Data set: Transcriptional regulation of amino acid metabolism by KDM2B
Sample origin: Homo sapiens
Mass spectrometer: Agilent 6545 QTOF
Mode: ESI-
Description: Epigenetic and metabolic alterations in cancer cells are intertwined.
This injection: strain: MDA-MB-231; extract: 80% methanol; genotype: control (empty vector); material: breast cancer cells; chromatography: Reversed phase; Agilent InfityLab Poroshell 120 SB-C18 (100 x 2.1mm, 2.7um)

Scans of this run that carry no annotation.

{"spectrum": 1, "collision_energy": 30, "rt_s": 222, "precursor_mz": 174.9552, "msms": [[69.982, 10], [71.012, 2], [72.992, 9], [75.007, 6], [100.008, 23], [101.004, 42], [117.035, 4], [118.965, 9], [130.018, 2], [130.943, 16], [145.029, 18], [146.026, 28], [146.959, 100]]}

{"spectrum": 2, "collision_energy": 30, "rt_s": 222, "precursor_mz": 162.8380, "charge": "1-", "msms": [[63.958, 2], [72.963, 2], [87.005, 6], [101.004, 8], [103.020, 4], [117.998, 3], [118.992, 11], [122.949, 3], [125.872, 2], [133.031, 4], [157.860, 3], [162.838, 100]]}

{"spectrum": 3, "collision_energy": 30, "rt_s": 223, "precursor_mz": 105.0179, "msms": [[71.941, 15], [72.992, 57], [75.007, 20], [105.018, 100]]}

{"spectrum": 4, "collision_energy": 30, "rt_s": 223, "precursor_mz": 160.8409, "msms": [[57.033, 4], [59.012, 3], [72.992, 9], [86.009, 3], [99.043, 9], [100.008, 18], [101.004, 87], [116.999, 4], [143.033, 3], [160.840, 100]]}

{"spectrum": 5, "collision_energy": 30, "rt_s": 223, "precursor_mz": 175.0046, "msms": [[72.992, 7], [75.007, 5], [100.008, 24], [101.004, 43], [115.039, 2], [117.035, 2], [118.965, 7], [130.943, 13], [145.029, 19], [146.026, 37], [146.959, 100]]}

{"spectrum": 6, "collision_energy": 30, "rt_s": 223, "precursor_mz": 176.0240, "msms": [[72.992, 3], [75.007, 4], [78.957, 45], [100.008, 30], [101.004, 100], [113.000, 3], [131.014, 7], [133.029, 3], [145.028, 9], [146.026, 58], [146.961, 30], [147.963, 4], [158.924, 13], [174.009, 5]]}

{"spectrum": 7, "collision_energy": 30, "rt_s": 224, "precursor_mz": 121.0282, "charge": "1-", "msms": [[58.405, 4], [71.671, 7], [77.595, 3], [89.798, 3], [92.231, 3], [109.893, 3], [121.028, 100]]}

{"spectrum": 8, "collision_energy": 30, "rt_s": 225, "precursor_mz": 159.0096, "msms": [[57.033, 2], [71.974, 1], [88.936, 1], [97.064, 2], [100.008, 10], [101.004, 15], [102.987, 2], [130.983, 9], [141.867, 2], [159.010, 100]]}

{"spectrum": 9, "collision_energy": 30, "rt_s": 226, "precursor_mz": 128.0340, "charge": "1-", "msms": [[61.595, 31], [63.160, 31], [69.262, 36], [71.562, 66], [81.975, 30], [96.304, 30], [128.034, 100]]}

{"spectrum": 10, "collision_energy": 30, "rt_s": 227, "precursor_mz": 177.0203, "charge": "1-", "msms": [[78.957, 42], [92.995, 3], [100.008, 14], [101.004, 100], [113.001, 3], [131.015, 7], [133.031, 5], [141.867, 6], [146.026, 24], [158.925, 18], [175.004, 18]]}

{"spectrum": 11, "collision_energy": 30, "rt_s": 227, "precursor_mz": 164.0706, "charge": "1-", "msms": [[72.007, 25], [89.004, 2], [96.968, 5], [103.054, 3], [119.050, 2], [136.931, 9], [147.044, 100], [148.047, 5], [164.071, 89]]}

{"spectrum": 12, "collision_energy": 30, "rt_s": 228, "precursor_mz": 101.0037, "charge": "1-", "msms": [[51.480, 6], [71.279, 13], [79.618, 6], [87.554, 6], [101.004, 100]]}

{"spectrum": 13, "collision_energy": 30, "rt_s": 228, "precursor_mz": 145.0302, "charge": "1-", "msms": [[87.024, 23], [96.098, 6], [101.004, 12], [145.030, 100]]}

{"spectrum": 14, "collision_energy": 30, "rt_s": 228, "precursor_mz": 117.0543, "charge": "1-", "msms": [[59.012, 100], [73.028, 60], [117.053, 33]]}

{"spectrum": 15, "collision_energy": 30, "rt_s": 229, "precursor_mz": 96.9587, "msms": [[78.957, 100], [79.956, 4], [96.958, 87]]}

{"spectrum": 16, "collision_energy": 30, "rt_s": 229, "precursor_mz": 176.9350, "msms": [[78.957, 32], [92.995, 2], [100.008, 15], [101.003, 100], [113.001, 3], [131.015, 7], [133.029, 4], [146.026, 27], [158.924, 14], [174.009, 2], [175.004, 20], [176.934, 19]]}

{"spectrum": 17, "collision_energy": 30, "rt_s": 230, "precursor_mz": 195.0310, "msms": [[61.009, 31], [75.007, 12], [89.003, 79], [96.968, 14], [116.999, 32], [119.014, 11], [130.991, 100], [135.043, 13], [146.026, 15], [152.070, 28], [160.840, 39], [190.999, 30], [193.015, 26], [195.030, 31]]}

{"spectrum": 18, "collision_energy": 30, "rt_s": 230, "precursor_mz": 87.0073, "msms": [[67.765, 30], [71.138, 50], [82.341, 27], [83.191, 28], [87.007, 100]]}

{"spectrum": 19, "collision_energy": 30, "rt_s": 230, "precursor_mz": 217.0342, "msms": [[60.922, 2], [86.008, 6], [87.005, 5], [101.004, 6], [111.007, 3], [112.985, 4], [129.018, 2], [131.012, 3], [131.838, 2], [133.010, 3], [187.106, 3], [200.019, 3], [217.033, 100]]}

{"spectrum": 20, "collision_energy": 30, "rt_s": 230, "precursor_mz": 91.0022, "msms": [[55.060, 82], [71.686, 100]]}

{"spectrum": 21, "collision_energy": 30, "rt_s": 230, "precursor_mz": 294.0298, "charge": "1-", "msms": [[90.970, 4], [127.966, 18], [147.044, 12], [164.071, 68], [173.972, 100], [240.896, 5], [294.029, 46]]}

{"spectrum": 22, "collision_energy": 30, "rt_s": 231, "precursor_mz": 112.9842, "msms": [[68.994, 100], [112.985, 6]]}

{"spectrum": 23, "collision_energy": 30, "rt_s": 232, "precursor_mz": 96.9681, "msms": [[78.957, 100], [79.956, 3]]}

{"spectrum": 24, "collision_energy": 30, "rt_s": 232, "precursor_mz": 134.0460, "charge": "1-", "msms": [[67.062, 7], [107.035, 19], [124.913, 7], [134.046, 100]]}

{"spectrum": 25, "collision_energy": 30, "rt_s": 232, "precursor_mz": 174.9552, "msms": [[72.992, 10], [75.007, 8], [87.024, 3], [100.008, 32], [101.004, 67], [116.039, 2], [117.035, 4], [118.965, 6], [130.018, 5], [131.015, 11], [145.029, 20], [146.026, 39], [146.959, 100]]}

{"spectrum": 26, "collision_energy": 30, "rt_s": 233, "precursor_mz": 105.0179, "msms": [[72.082, 15], [72.992, 52], [75.007, 14], [105.018, 100]]}

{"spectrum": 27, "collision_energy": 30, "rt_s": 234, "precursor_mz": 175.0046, "msms": [[72.992, 8], [75.007, 6], [100.007, 24], [101.004, 46], [117.035, 2], [118.965, 10], [130.064, 3], [130.943, 10], [145.029, 15], [146.026, 33], [146.959, 100]]}

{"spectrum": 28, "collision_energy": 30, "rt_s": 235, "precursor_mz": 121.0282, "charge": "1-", "msms": [[53.341, 3], [71.672, 6], [113.024, 4], [121.028, 100]]}

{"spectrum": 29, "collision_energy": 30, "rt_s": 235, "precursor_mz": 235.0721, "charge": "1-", "msms": [[58.993, 19], [87.924, 14], [102.004, 10], [103.001, 51], [103.919, 20], [130.064, 62], [144.044, 13], [146.059, 24], [146.937, 10], [159.008, 10], [174.055, 100], [190.051, 53], [191.014, 9], [217.997, 10]]}

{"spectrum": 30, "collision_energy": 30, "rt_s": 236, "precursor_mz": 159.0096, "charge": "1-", "msms": [[57.033, 2], [59.012, 1], [71.974, 3], [72.991, 1], [97.064, 5], [100.007, 8], [101.004, 20], [102.987, 3], [114.987, 2], [130.983, 11], [131.172, 1], [131.983, 1], [141.867, 1], [159.010, 100]]}

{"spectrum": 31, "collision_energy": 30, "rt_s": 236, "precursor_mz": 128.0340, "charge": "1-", "msms": [[50.952, 31], [51.927, 34], [54.590, 33], [71.563, 78], [128.034, 100]]}

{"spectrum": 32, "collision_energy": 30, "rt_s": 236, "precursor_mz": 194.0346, "msms": [[60.012, 14], [61.009, 30], [88.007, 26], [89.003, 86], [90.932, 16], [92.928, 21], [116.999, 45], [118.030, 17], [130.991, 47], [146.024, 16], [158.845, 100], [162.838, 21], [164.035, 16], [190.999, 31]]}

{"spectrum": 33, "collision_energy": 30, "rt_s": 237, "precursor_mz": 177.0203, "msms": [[78.957, 38], [92.995, 4], [100.008, 11], [101.004, 100], [113.001, 3], [131.015, 6], [133.031, 4], [141.867, 11], [146.026, 23], [158.925, 15], [174.009, 3], [175.004, 19]]}

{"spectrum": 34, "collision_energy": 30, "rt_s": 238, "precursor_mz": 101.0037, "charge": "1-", "msms": [[52.424, 6], [57.033, 11], [72.203, 8], [83.271, 7], [85.971, 7], [88.584, 6], [101.004, 100]]}

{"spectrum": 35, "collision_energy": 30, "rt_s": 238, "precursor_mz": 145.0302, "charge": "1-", "msms": [[69.025, 7], [87.024, 37], [101.004, 23], [145.030, 100]]}

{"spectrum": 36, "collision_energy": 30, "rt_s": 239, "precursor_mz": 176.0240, "msms": [[72.992, 3], [75.007, 4], [78.957, 38], [92.994, 3], [100.008, 29], [101.004, 100], [118.965, 3], [131.014, 7], [133.031, 3], [145.028, 6], [146.026, 58], [146.959, 32], [158.925, 16], [174.009, 7]]}

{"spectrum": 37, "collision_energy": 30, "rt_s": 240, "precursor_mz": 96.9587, "msms": [[78.957, 95], [79.956, 3], [96.958, 100]]}

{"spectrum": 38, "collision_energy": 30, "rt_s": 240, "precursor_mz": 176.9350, "msms": [[78.957, 40], [92.995, 3], [100.008, 14], [101.004, 100], [113.001, 3], [131.015, 7], [133.029, 5], [141.867, 9], [146.026, 30], [158.925, 13], [174.009, 3], [175.004, 19], [176.935, 18]]}

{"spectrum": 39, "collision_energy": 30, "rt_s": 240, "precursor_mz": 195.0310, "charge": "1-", "msms": [[61.009, 3], [89.003, 7], [116.999, 3], [130.991, 7], [158.845, 3], [160.840, 100], [190.999, 3], [193.015, 3], [195.033, 2]]}

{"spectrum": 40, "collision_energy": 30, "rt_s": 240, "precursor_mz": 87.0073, "msms": [[72.962, 20], [87.007, 100]]}

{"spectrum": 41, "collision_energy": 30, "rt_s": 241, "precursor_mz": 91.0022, "msms": [[55.050, 42], [58.563, 52], [62.558, 42], [71.687, 100]]}

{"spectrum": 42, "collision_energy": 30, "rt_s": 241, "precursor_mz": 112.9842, "msms": [[68.994, 100], [112.984, 6]]}

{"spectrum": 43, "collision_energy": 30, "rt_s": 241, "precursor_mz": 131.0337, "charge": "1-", "msms": [[50.316, 31], [78.965, 27], [85.442, 27], [87.044, 100], [99.473, 29], [111.591, 28], [131.034, 43]]}

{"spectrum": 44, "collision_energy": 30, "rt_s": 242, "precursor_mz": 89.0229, "msms": [[59.012, 2], [71.012, 3], [72.963, 1], [89.023, 100]]}

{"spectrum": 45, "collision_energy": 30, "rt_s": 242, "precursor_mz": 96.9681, "msms": [[78.957, 100], [79.956, 4]]}

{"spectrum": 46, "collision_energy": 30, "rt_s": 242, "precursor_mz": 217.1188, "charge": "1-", "msms": [[73.040, 3], [112.985, 2], [130.086, 33], [143.118, 7], [159.860, 4], [187.108, 100], [188.111, 6], [199.108, 2], [217.118, 38]]}

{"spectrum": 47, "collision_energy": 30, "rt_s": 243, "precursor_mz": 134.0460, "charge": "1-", "msms": [[50.149, 7], [68.064, 5], [71.689, 11], [107.035, 15], [134.046, 100]]}

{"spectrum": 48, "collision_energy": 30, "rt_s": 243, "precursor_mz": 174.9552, "msms": [[72.992, 6], [75.007, 5], [100.008, 16], [101.004, 33], [117.035, 2], [118.965, 8], [131.015, 6], [145.028, 15], [146.026, 21], [146.959, 100], [160.976, 2]]}

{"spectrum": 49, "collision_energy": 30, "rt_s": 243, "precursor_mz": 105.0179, "msms": [[56.595, 14], [59.204, 15], [66.794, 16], [72.085, 20], [72.992, 35], [83.291, 16], [96.654, 16], [105.018, 100]]}

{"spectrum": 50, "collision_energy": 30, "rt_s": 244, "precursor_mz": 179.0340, "msms": [[58.993, 90], [89.003, 28], [90.924, 23], [107.049, 54], [121.028, 23], [130.995, 21], [133.009, 22], [134.986, 70], [141.867, 71], [143.864, 100], [150.952, 18]]}

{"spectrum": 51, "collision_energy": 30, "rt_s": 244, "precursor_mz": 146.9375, "msms": [[53.979, 43], [71.248, 100], [86.563, 51], [91.833, 47], [102.947, 57]]}

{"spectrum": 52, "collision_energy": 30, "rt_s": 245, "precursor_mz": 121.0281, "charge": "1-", "msms": [[60.440, 3], [65.126, 3], [70.346, 15], [85.983, 4], [94.805, 4], [106.213, 4], [121.028, 100]]}

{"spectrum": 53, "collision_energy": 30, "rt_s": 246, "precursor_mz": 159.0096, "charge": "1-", "msms": [[57.033, 3], [71.975, 2], [92.043, 1], [97.064, 5], [100.007, 9], [101.004, 19], [114.987, 2], [130.983, 10], [131.983, 2], [141.867, 2], [145.007, 1], [159.010, 100]]}

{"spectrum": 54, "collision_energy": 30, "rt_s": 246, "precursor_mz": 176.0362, "msms": [[75.007, 3], [78.957, 30], [92.994, 3], [100.008, 27], [101.004, 100], [113.001, 3], [117.035, 2], [131.014, 8], [145.029, 6], [146.026, 46], [146.960, 10], [158.925, 13], [174.007, 4], [176.035, 6]]}

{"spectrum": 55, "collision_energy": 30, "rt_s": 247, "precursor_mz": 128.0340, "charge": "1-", "msms": [[70.530, 54], [97.722, 35], [116.488, 31], [128.034, 100]]}

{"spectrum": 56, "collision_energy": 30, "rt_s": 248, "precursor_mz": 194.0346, "msms": [[61.009, 52], [72.966, 15], [88.007, 25], [89.003, 100], [90.932, 18], [116.002, 19], [116.999, 41], [130.991, 72], [146.026, 21], [158.845, 90], [162.838, 34], [164.037, 29], [190.999, 25], [192.017, 25]]}

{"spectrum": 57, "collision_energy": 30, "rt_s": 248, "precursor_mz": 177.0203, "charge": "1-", "msms": [[78.957, 43], [92.995, 4], [100.008, 12], [101.004, 100], [113.001, 4], [131.015, 7], [133.029, 2], [141.867, 8], [146.026, 27], [158.924, 14], [174.009, 2], [175.004, 18]]}

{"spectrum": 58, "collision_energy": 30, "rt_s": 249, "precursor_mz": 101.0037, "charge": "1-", "msms": [[51.719, 7], [53.272, 8], [57.033, 9], [65.338, 7], [71.279, 16], [97.385, 7], [101.004, 100]]}

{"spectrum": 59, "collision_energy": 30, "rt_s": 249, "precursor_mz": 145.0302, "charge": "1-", "msms": [[52.309, 6], [71.211, 5], [85.400, 6], [87.024, 36], [101.004, 17], [136.644, 7], [145.030, 100]]}

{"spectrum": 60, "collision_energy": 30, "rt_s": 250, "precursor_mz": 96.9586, "msms": [[78.957, 95], [79.956, 3], [96.958, 100]]}

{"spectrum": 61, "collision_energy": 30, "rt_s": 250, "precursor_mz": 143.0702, "msms": [[62.058, 30], [70.952, 100], [80.108, 28], [87.007, 53], [88.007, 30], [97.064, 40], [99.946, 33], [120.975, 30]]}

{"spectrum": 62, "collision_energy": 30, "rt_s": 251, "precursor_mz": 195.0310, "msms": [[61.009, 3], [89.004, 9], [116.998, 3], [130.991, 6], [158.845, 2], [160.840, 100], [190.999, 2], [193.015, 3]]}

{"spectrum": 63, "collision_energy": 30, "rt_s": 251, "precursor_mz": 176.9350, "msms": [[78.957, 34], [92.995, 3], [100.008, 17], [101.003, 100], [113.001, 4], [131.014, 7], [133.029, 4], [141.867, 8], [146.026, 26], [158.925, 14], [159.877, 3], [174.009, 4], [175.004, 21], [176.934, 18]]}

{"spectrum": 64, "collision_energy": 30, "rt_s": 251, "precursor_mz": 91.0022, "msms": [[72.693, 100], [88.724, 80]]}

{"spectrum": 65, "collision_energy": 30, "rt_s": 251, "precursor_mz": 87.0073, "msms": [[58.027, 24], [72.961, 24], [75.896, 31], [87.007, 100]]}

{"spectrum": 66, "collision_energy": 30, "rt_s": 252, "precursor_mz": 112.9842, "msms": [[68.994, 100], [112.985, 6]]}

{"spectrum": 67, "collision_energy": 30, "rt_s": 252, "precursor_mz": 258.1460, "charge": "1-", "msms": [[70.028, 9], [101.004, 5], [127.049, 3], [130.086, 82], [141.103, 4], [143.118, 9], [146.937, 6], [175.000, 3], [196.146, 20], [197.129, 22], [214.156, 6], [221.842, 4], [241.120, 10], [258.148, 100]]}

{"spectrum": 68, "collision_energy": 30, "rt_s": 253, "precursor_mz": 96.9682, "msms": [[71.535, 2], [78.957, 100], [79.956, 4]]}

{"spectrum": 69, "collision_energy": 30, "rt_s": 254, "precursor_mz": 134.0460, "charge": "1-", "msms": [[62.035, 7], [73.037, 9], [107.035, 14], [109.890, 8], [134.047, 100]]}

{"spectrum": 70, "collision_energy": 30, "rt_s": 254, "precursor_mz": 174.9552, "msms": [[72.992, 4], [75.007, 4], [87.024, 2], [100.008, 17], [101.004, 38], [118.965, 10], [131.013, 8], [145.028, 10], [146.026, 18], [146.959, 100]]}

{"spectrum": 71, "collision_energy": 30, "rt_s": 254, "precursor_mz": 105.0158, "msms": [[59.012, 21], [71.509, 32], [72.992, 53], [82.281, 16], [86.355, 19], [105.018, 100]]}

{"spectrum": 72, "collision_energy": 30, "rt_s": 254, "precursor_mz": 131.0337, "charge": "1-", "msms": [[53.477, 43], [61.300, 40], [73.806, 36], [74.708, 37], [87.044, 100]]}

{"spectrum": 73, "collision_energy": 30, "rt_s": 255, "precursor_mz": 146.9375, "msms": [[64.050, 50], [71.056, 100], [87.924, 54], [101.004, 57], [108.954, 50]]}

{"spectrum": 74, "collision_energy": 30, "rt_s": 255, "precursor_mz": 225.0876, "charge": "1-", "msms": [[66.962, 3], [72.963, 4], [82.029, 24], [112.039, 4], [123.901, 4], [153.066, 3], [178.834, 4], [181.098, 100], [181.838, 5], [182.099, 6], [186.876, 3], [187.871, 16], [189.870, 5], [225.087, 62]]}

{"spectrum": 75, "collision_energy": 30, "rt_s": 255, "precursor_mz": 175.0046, "msms": [[72.992, 5], [75.007, 3], [100.008, 19], [101.004, 34], [117.035, 2], [118.965, 6], [130.018, 3], [131.014, 5], [145.028, 10], [146.026, 24], [146.959, 100], [160.976, 2]]}

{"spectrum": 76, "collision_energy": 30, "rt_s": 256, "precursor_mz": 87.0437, "msms": [[55.280, 13], [67.015, 14], [72.964, 23], [87.044, 100]]}

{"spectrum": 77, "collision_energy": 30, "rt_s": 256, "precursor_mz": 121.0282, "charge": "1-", "msms": [[57.890, 4], [61.576, 4], [71.976, 5], [78.127, 4], [83.337, 4], [94.588, 4], [121.028, 100]]}

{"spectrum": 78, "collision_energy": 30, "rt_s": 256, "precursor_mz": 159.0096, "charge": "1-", "msms": [[57.033, 4], [58.012, 2], [69.994, 10], [97.064, 3], [100.008, 10], [101.004, 23], [102.988, 4], [114.987, 5], [130.982, 17], [159.010, 100]]}

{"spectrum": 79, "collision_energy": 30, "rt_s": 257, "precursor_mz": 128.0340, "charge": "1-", "msms": [[68.772, 29], [71.321, 37], [89.805, 25], [123.651, 26], [125.080, 27], [128.034, 100]]}

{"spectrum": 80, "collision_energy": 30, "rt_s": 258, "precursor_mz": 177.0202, "msms": [[78.957, 34], [92.995, 6], [100.008, 12], [101.004, 100], [113.001, 3], [131.014, 7], [133.031, 3], [141.867, 10], [146.026, 19], [158.925, 15], [175.004, 19]]}

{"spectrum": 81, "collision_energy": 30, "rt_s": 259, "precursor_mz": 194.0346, "msms": [[60.012, 12], [61.009, 35], [88.007, 34], [89.003, 100], [96.968, 12], [116.999, 40], [118.030, 14], [119.014, 15], [130.991, 72], [146.026, 28], [152.994, 12], [158.845, 73], [162.838, 24], [190.999, 21]]}

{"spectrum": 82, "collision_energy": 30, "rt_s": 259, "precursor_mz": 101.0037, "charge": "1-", "msms": [[53.025, 7], [59.958, 6], [101.004, 100]]}

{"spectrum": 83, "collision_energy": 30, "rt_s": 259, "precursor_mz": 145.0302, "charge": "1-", "msms": [[87.024, 31], [87.971, 8], [94.880, 8], [101.004, 25], [145.030, 100]]}

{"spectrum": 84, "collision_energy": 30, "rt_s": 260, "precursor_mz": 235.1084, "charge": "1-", "msms": [[58.993, 6], [87.924, 5], [88.039, 99], [99.055, 28], [102.004, 5], [103.000, 28], [103.919, 13], [145.012, 3], [146.937, 7], [164.071, 2], [174.092, 5], [191.014, 5], [192.103, 3], [235.108, 100]]}

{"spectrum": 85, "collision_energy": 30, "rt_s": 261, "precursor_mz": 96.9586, "msms": [[78.957, 91], [79.956, 5], [96.958, 100]]}

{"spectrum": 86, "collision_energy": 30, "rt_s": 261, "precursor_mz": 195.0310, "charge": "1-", "msms": [[61.009, 5], [89.004, 10], [116.998, 5], [130.991, 12], [160.840, 100], [190.999, 4], [193.015, 5], [195.030, 3]]}

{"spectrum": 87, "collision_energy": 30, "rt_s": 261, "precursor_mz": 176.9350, "msms": [[78.957, 35], [92.994, 3], [100.008, 13], [101.004, 100], [113.001, 4], [131.015, 6], [133.031, 3], [141.868, 6], [146.026, 27], [158.924, 12], [174.009, 2], [175.004, 20], [176.934, 18]]}

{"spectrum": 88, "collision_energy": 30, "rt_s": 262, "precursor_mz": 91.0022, "msms": [[55.240, 76], [57.197, 100], [63.532, 68], [76.041, 75]]}

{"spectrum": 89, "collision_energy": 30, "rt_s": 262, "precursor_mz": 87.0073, "msms": [[63.753, 29], [71.504, 67], [79.406, 28], [81.302, 38], [87.007, 100]]}

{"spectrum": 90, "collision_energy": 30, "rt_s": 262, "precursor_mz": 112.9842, "msms": [[68.994, 100], [71.881, 2], [112.985, 5]]}

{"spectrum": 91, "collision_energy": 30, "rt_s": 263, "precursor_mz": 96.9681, "msms": [[78.957, 100], [79.955, 5]]}
